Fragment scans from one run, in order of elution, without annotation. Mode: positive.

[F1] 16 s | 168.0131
picco 144.997 int. 100; picco 130.982 int. 86; picco 116.966 int. 21; picco 112.971 int. 9; picco 126.987 int. 8; picco 84.959 int. 7; picco 80.945 int. 6; picco 98.955 int. 4; picco 105.963 int. 4; picco 140.081 int. 3

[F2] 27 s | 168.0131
picco 144.997 int. 100; picco 130.982 int. 79; picco 116.966 int. 18; picco 112.971 int. 8; picco 126.987 int. 8; picco 80.945 int. 6; picco 98.955 int. 4; picco 105.963 int. 3

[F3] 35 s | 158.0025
picco 106.992 int. 100; picco 125.002 int. 79; picco 97.007 int. 60; picco 78.997 int. 39; picco 111.968 int. 10; picco 88.076 int. 5; picco 95.085 int. 4; picco 102.091 int. 4; picco 129.986 int. 4; picco 84.960 int. 4

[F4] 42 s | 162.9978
picco 139.982 int. 100; picco 116.966 int. 55; picco 80.945 int. 40; picco 98.955 int. 15; picco 145.007 int. 11; picco 133.007 int. 8; picco 97.007 int. 7; picco 151.018 int. 4; picco 78.997 int. 4; picco 140.029 int. 4

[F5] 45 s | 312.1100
picco 192.964 int. 100; picco 174.953 int. 83; picco 289.094 int. 65; picco 176.969 int. 30; picco 186.990 int. 26; picco 271.084 int. 22; picco 312.111 int. 20; picco 205.001 int. 18; picco 172.974 int. 17; picco 190.985 int. 16

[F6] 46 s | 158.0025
picco 106.992 int. 100; picco 125.002 int. 78; picco 97.007 int. 63; picco 78.997 int. 41; picco 111.968 int. 11; picco 139.982 int. 5; picco 95.085 int. 4; picco 88.076 int. 4; picco 112.076 int. 4; picco 69.070 int. 4

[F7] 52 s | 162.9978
picco 139.982 int. 100; picco 116.966 int. 58; picco 80.945 int. 42; picco 98.955 int. 16; picco 145.007 int. 11; picco 133.007 int. 7; picco 97.007 int. 7; picco 78.997 int. 4; picco 151.018 int. 4

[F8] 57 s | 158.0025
picco 106.992 int. 100; picco 125.002 int. 76; picco 97.007 int. 61; picco 78.997 int. 40; picco 111.968 int. 12; picco 139.982 int. 4; picco 60.987 int. 4; picco 70.942 int. 4; picco 95.085 int. 4; picco 102.091 int. 4

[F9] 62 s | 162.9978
picco 139.982 int. 100; picco 116.966 int. 56; picco 80.945 int. 44; picco 98.955 int. 15; picco 145.007 int. 11; picco 97.007 int. 8; picco 133.007 int. 7; picco 78.997 int. 4; picco 151.018 int. 4

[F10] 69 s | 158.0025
picco 106.992 int. 100; picco 125.002 int. 79; picco 97.007 int. 65; picco 78.997 int. 40; picco 111.968 int. 13; picco 70.942 int. 4; picco 60.987 int. 4; picco 102.091 int. 4; picco 139.982 int. 3; picco 95.085 int. 3

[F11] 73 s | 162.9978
picco 139.982 int. 100; picco 116.966 int. 54; picco 80.945 int. 40; picco 98.955 int. 14; picco 145.007 int. 11; picco 133.007 int. 7; picco 97.007 int. 6; picco 78.997 int. 4; picco 151.018 int. 3

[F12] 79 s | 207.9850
picco 184.969 int. 100; picco 174.985 int. 51; picco 156.974 int. 13; picco 84.959 int. 8; picco 149.060 int. 7; picco 207.985 int. 6

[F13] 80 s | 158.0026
picco 106.992 int. 100; picco 125.002 int. 77; picco 97.007 int. 64; picco 78.997 int. 42; picco 111.968 int. 12; picco 95.085 int. 4; picco 88.075 int. 4; picco 112.075 int. 4; picco 70.942 int. 4; picco 139.982 int. 4

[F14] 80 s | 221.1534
picco 57.070 int. 100; picco 221.152 int. 68; picco 81.070 int. 61; picco 95.085 int. 53; picco 137.060 int. 44; picco 67.054 int. 39; picco 105.070 int. 38; picco 91.054 int. 36; picco 109.101 int. 35; picco 93.070 int. 34

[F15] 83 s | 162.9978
picco 139.982 int. 100; picco 116.966 int. 56; picco 80.945 int. 44; picco 98.955 int. 16; picco 145.007 int. 11; picco 133.007 int. 7; picco 97.007 int. 7; picco 78.997 int. 4; picco 151.018 int. 3

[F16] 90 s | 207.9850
picco 184.969 int. 100; picco 174.985 int. 44; picco 156.974 int. 13; picco 84.959 int. 7; picco 207.985 int. 7; picco 149.059 int. 5

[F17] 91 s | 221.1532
picco 57.070 int. 100; picco 81.070 int. 66; picco 221.152 int. 65; picco 95.085 int. 58; picco 67.054 int. 52; picco 119.085 int. 48; picco 149.012 int. 32; picco 137.059 int. 32; picco 93.070 int. 30; picco 91.054 int. 30

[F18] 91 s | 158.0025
picco 106.992 int. 100; picco 125.002 int. 81; picco 97.007 int. 62; picco 78.997 int. 43; picco 111.968 int. 13; picco 70.942 int. 4; picco 95.085 int. 4; picco 139.982 int. 4; picco 102.091 int. 4; picco 88.076 int. 3

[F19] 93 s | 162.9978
picco 139.982 int. 100; picco 116.966 int. 56; picco 80.945 int. 42; picco 98.955 int. 15; picco 145.007 int. 11; picco 133.007 int. 7; picco 97.007 int. 7; picco 78.997 int. 4; picco 151.018 int. 4

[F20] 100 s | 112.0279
picco 84.015 int. 100; picco 75.010 int. 49; picco 93.020 int. 27; picco 56.965 int. 22; picco 70.942 int. 9; picco 89.002 int. 8; picco 66.004 int. 5; picco 67.054 int. 4; picco 84.081 int. 4; picco 90.015 int. 4

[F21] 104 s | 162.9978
picco 139.982 int. 100; picco 116.966 int. 56; picco 80.945 int. 46; picco 98.955 int. 15; picco 145.007 int. 11; picco 133.007 int. 7; picco 97.007 int. 6; picco 78.997 int. 4; picco 151.018 int. 4

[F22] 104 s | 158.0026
picco 106.992 int. 100; picco 125.002 int. 80; picco 97.007 int. 60; picco 78.997 int. 42; picco 111.968 int. 12; picco 70.942 int. 4; picco 95.085 int. 4; picco 88.076 int. 4; picco 60.987 int. 4; picco 139.982 int. 3

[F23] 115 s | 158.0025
picco 106.992 int. 100; picco 125.002 int. 75; picco 97.007 int. 61; picco 78.997 int. 42; picco 111.968 int. 11; picco 102.091 int. 4; picco 60.987 int. 4; picco 139.982 int. 4; picco 70.942 int. 3; picco 112.075 int. 3

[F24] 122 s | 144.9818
picco 121.966 int. 100; picco 122.019 int. 74; picco 62.929 int. 40; picco 103.955 int. 28; picco 99.044 int. 9; picco 97.007 int. 8; picco 78.997 int. 6; picco 104.008 int. 5; picco 144.982 int. 5; picco 71.049 int. 5

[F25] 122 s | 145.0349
picco 121.966 int. 100; picco 122.019 int. 67; picco 62.929 int. 45; picco 103.955 int. 29; picco 99.044 int. 8; picco 97.007 int. 8; picco 78.997 int. 7; picco 104.008 int. 5; picco 71.049 int. 4

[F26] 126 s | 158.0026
picco 106.992 int. 100; picco 125.002 int. 77; picco 97.007 int. 58; picco 78.997 int. 40; picco 130.008 int. 4; picco 139.982 int. 4; picco 95.085 int. 4; picco 60.987 int. 3; picco 88.075 int. 3; picco 102.091 int. 3

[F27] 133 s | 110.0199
picco 87.004 int. 100; picco 77.999 int. 20; picco 96.009 int. 8; picco 68.057 int. 5; picco 72.937 int. 5; picco 82.065 int. 4; picco 90.947 int. 4

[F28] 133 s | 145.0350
picco 121.966 int. 100; picco 62.929 int. 44; picco 122.019 int. 34; picco 103.955 int. 31; picco 104.009 int. 4

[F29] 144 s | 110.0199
picco 87.004 int. 100; picco 77.999 int. 18; picco 96.009 int. 7; picco 90.947 int. 5; picco 72.937 int. 4; picco 82.065 int. 3

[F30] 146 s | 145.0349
picco 121.966 int. 100; picco 62.929 int. 44; picco 103.955 int. 31; picco 122.019 int. 17

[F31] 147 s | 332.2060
picco 120.081 int. 100; picco 180.101 int. 97; picco 113.060 int. 32; picco 81.070 int. 10; picco 107.085 int. 8; picco 93.070 int. 7; picco 138.091 int. 6; picco 166.806 int. 6; picco 194.941 int. 5

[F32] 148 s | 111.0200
picco 88.004 int. 100; picco 97.009 int. 42; picco 78.999 int. 6; picco 83.060 int. 4; picco 55.055 int. 3

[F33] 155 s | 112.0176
picco 89.002 int. 100; picco 98.007 int. 40; picco 79.997 int. 7; picco 94.065 int. 7; picco 112.018 int. 5; picco 88.004 int. 5; picco 84.081 int. 5; picco 67.054 int. 4; picco 95.024 int. 4; picco 100.011 int. 4

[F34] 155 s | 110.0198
picco 87.004 int. 100; picco 77.999 int. 23; picco 96.009 int. 8; picco 72.937 int. 6; picco 90.948 int. 4

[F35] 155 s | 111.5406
picco 88.004 int. 100; picco 89.002 int. 94; picco 98.007 int. 39; picco 97.009 int. 38; picco 100.011 int. 9; picco 79.996 int. 7; picco 78.999 int. 6; picco 67.054 int. 3; picco 94.065 int. 3

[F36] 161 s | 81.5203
picco 79.054 int. 100; picco 53.039 int. 25; picco 54.034 int. 24

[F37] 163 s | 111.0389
picco 88.004 int. 100; picco 97.009 int. 38; picco 78.999 int. 9; picco 98.961 int. 3

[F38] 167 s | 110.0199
picco 87.004 int. 100; picco 77.999 int. 21; picco 96.009 int. 8; picco 110.020 int. 6; picco 72.937 int. 5; picco 90.947 int. 4; picco 99.013 int. 3

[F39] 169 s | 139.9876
picco 116.972 int. 100; picco 57.935 int. 35; picco 139.988 int. 30; picco 98.961 int. 26; picco 74.096 int. 16; picco 126.967 int. 4

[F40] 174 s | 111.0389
picco 88.004 int. 100; picco 97.009 int. 41; picco 78.999 int. 9

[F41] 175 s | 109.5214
picco 87.004 int. 100; picco 77.999 int. 21; picco 67.054 int. 10; picco 96.009 int. 9; picco 98.014 int. 6; picco 72.937 int. 5; picco 81.070 int. 3

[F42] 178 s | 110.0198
picco 87.004 int. 100; picco 77.999 int. 21; picco 72.937 int. 6; picco 110.019 int. 6; picco 96.009 int. 5; picco 90.948 int. 3

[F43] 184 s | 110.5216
picco 88.004 int. 100; picco 97.009 int. 35; picco 87.004 int. 27; picco 78.999 int. 10; picco 77.999 int. 7

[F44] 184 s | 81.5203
picco 79.054 int. 100; picco 54.034 int. 39; picco 53.039 int. 36; picco 61.051 int. 5

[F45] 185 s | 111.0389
picco 88.004 int. 100; picco 97.009 int. 38; picco 78.999 int. 9

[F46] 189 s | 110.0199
picco 87.004 int. 100; picco 77.999 int. 20; picco 96.009 int. 8; picco 110.020 int. 8; picco 72.937 int. 6; picco 69.045 int. 5; picco 90.948 int. 4

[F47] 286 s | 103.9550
picco 60.081 int. 100; picco 62.929 int. 40; picco 58.065 int. 23; picco 86.096 int. 7

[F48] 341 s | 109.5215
picco 87.004 int. 100; picco 77.999 int. 23; picco 98.014 int. 19; picco 96.009 int. 12; picco 74.997 int. 9; picco 72.937 int. 8; picco 71.940 int. 3

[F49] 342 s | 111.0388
picco 88.004 int. 100; picco 97.009 int. 32; picco 78.999 int. 6

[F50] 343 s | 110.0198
picco 87.004 int. 100; picco 77.999 int. 27; picco 72.937 int. 9; picco 110.020 int. 8; picco 96.009 int. 7

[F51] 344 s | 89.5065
picco 72.081 int. 100; picco 72.044 int. 31; picco 71.068 int. 19; picco 58.029 int. 6

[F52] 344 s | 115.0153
picco 91.999 int. 100; picco 82.994 int. 29; picco 115.015 int. 4; picco 104.008 int. 4; picco 69.070 int. 3

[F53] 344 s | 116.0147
picco 92.999 int. 100; picco 70.065 int. 38; picco 83.994 int. 34; picco 74.937 int. 26; picco 88.076 int. 5; picco 92.948 int. 3; picco 102.004 int. 3

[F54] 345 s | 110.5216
picco 88.004 int. 100; picco 97.009 int. 40; picco 87.004 int. 39; picco 77.999 int. 12; picco 78.999 int. 6

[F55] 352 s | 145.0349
picco 121.966 int. 100; picco 62.929 int. 46; picco 103.955 int. 33; picco 122.019 int. 6

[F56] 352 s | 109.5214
picco 87.004 int. 100; picco 77.999 int. 21; picco 96.009 int. 8; picco 72.937 int. 6

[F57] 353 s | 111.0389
picco 88.004 int. 100; picco 97.009 int. 41; picco 78.999 int. 8; picco 87.004 int. 6

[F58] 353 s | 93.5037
picco 71.029 int. 100; picco 62.024 int. 16; picco 80.034 int. 13; picco 82.014 int. 5; picco 53.039 int. 3

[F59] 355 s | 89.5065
picco 72.081 int. 100; picco 72.044 int. 36; picco 70.065 int. 6; picco 71.068 int. 5

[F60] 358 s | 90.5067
picco 72.081 int. 100; picco 70.065 int. 5; picco 81.999 int. 4; picco 76.964 int. 4

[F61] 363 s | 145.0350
picco 121.966 int. 100; picco 62.929 int. 45; picco 103.955 int. 31; picco 122.019 int. 20; picco 131.962 int. 3

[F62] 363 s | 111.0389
picco 88.004 int. 100; picco 97.009 int. 47; picco 78.999 int. 9; picco 87.004 int. 7

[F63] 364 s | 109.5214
picco 87.004 int. 100; picco 77.999 int. 19; picco 96.009 int. 10; picco 72.937 int. 6; picco 90.947 int. 3

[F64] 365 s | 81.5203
picco 79.054 int. 100; picco 54.034 int. 22; picco 53.039 int. 20

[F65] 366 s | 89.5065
picco 72.081 int. 100; picco 72.044 int. 22; picco 70.065 int. 7; picco 71.068 int. 6

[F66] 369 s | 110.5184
picco 87.004 int. 100; picco 77.999 int. 23; picco 88.004 int. 21; picco 97.009 int. 12; picco 96.009 int. 10; picco 72.937 int. 7; picco 99.013 int. 3

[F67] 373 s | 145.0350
picco 121.966 int. 100; picco 62.929 int. 45; picco 103.955 int. 32; picco 122.019 int. 28

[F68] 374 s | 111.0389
picco 88.004 int. 100; picco 97.009 int. 40; picco 87.004 int. 11; picco 78.999 int. 6

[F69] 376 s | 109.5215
picco 87.004 int. 100; picco 77.999 int. 21; picco 96.009 int. 10; picco 72.937 int. 5; picco 86.006 int. 4; picco 90.948 int. 4

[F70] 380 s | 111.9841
picco 89.002 int. 100; picco 98.007 int. 41; picco 70.942 int. 37; picco 88.952 int. 12; picco 70.958 int. 6; picco 88.004 int. 4; picco 94.065 int. 4; picco 67.054 int. 4; picco 79.996 int. 4

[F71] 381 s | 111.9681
picco 89.002 int. 100; picco 98.007 int. 38; picco 70.942 int. 36; picco 88.952 int. 9; picco 88.004 int. 7; picco 70.958 int. 7; picco 79.996 int. 6; picco 67.054 int. 6; picco 111.968 int. 6; picco 97.009 int. 5

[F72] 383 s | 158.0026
picco 106.992 int. 100; picco 125.002 int. 78; picco 97.007 int. 62; picco 78.997 int. 42; picco 130.008 int. 11; picco 139.982 int. 8; picco 116.967 int. 6; picco 148.018 int. 5; picco 112.112 int. 4; picco 120.023 int. 4

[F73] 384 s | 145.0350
picco 121.966 int. 100; picco 122.019 int. 57; picco 62.929 int. 45; picco 103.955 int. 28; picco 97.007 int. 6; picco 78.997 int. 5; picco 145.035 int. 4; picco 104.008 int. 4; picco 131.961 int. 3

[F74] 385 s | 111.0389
picco 88.004 int. 100; picco 97.009 int. 35; picco 78.999 int. 7; picco 87.004 int. 5

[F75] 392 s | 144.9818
picco 121.966 int. 100; picco 122.019 int. 93; picco 62.929 int. 43; picco 103.955 int. 28; picco 97.007 int. 10; picco 78.997 int. 8; picco 104.008 int. 8; picco 99.044 int. 7; picco 144.982 int. 7; picco 60.987 int. 4

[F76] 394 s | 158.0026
picco 106.992 int. 100; picco 125.002 int. 81; picco 97.007 int. 62; picco 78.997 int. 42; picco 139.982 int. 11; picco 116.967 int. 8; picco 111.968 int. 8; picco 130.008 int. 6; picco 80.945 int. 5; picco 60.987 int. 4

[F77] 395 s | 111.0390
picco 88.004 int. 100; picco 97.009 int. 38; picco 78.999 int. 6; picco 55.055 int. 5; picco 83.060 int. 4

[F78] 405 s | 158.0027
picco 106.992 int. 100; picco 125.002 int. 75; picco 97.007 int. 58; picco 78.997 int. 40; picco 111.968 int. 17; picco 139.982 int. 10; picco 116.966 int. 7; picco 70.942 int. 5; picco 80.945 int. 5; picco 130.008 int. 4

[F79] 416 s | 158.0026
picco 106.992 int. 100; picco 125.002 int. 77; picco 97.007 int. 61; picco 78.997 int. 40; picco 111.968 int. 23; picco 139.982 int. 7; picco 70.942 int. 7; picco 116.966 int. 6; picco 54.947 int. 4; picco 80.945 int. 4

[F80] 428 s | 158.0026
picco 106.992 int. 100; picco 125.002 int. 77; picco 97.007 int. 60; picco 78.997 int. 39; picco 111.968 int. 22; picco 70.942 int. 7; picco 139.982 int. 6; picco 116.967 int. 5; picco 54.947 int. 4; picco 60.987 int. 4

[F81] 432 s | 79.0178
picco 56.965 int. 100; picco 67.510 int. 19; picco 79.021 int. 16; picco 58.505 int. 14; picco 63.998 int. 13; picco 53.039 int. 9; picco 76.515 int. 8; picco 61.011 int. 4

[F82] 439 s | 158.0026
picco 106.992 int. 100; picco 125.002 int. 75; picco 97.007 int. 59; picco 78.997 int. 41; picco 111.968 int. 18; picco 70.942 int. 5; picco 139.982 int. 5; picco 116.967 int. 5; picco 60.986 int. 4; picco 88.952 int. 4

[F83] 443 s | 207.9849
picco 184.969 int. 100; picco 174.985 int. 45; picco 156.974 int. 14; picco 84.960 int. 9; picco 149.060 int. 7; picco 207.985 int. 6

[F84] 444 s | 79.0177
picco 56.965 int. 100; picco 67.510 int. 18; picco 79.021 int. 18; picco 63.998 int. 14; picco 58.505 int. 13; picco 53.039 int. 9; picco 76.515 int. 6; picco 61.011 int. 4

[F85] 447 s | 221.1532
picco 57.070 int. 100; picco 221.152 int. 70; picco 81.070 int. 62; picco 95.085 int. 54; picco 67.054 int. 49; picco 133.101 int. 43; picco 109.101 int. 42; picco 174.985 int. 35; picco 119.085 int. 35; picco 93.070 int. 33

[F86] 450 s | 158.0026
picco 106.992 int. 100; picco 125.002 int. 76; picco 97.007 int. 62; picco 78.997 int. 42; picco 111.968 int. 17; picco 139.982 int. 6; picco 70.942 int. 5; picco 116.967 int. 4; picco 60.987 int. 4; picco 54.947 int. 4

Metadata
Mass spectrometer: Q Exactive
Study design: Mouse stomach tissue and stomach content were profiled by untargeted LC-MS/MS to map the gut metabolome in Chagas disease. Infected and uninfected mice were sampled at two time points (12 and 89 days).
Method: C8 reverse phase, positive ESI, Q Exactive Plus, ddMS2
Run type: blank
Project: Mice GIMap Stomach Positive
Repository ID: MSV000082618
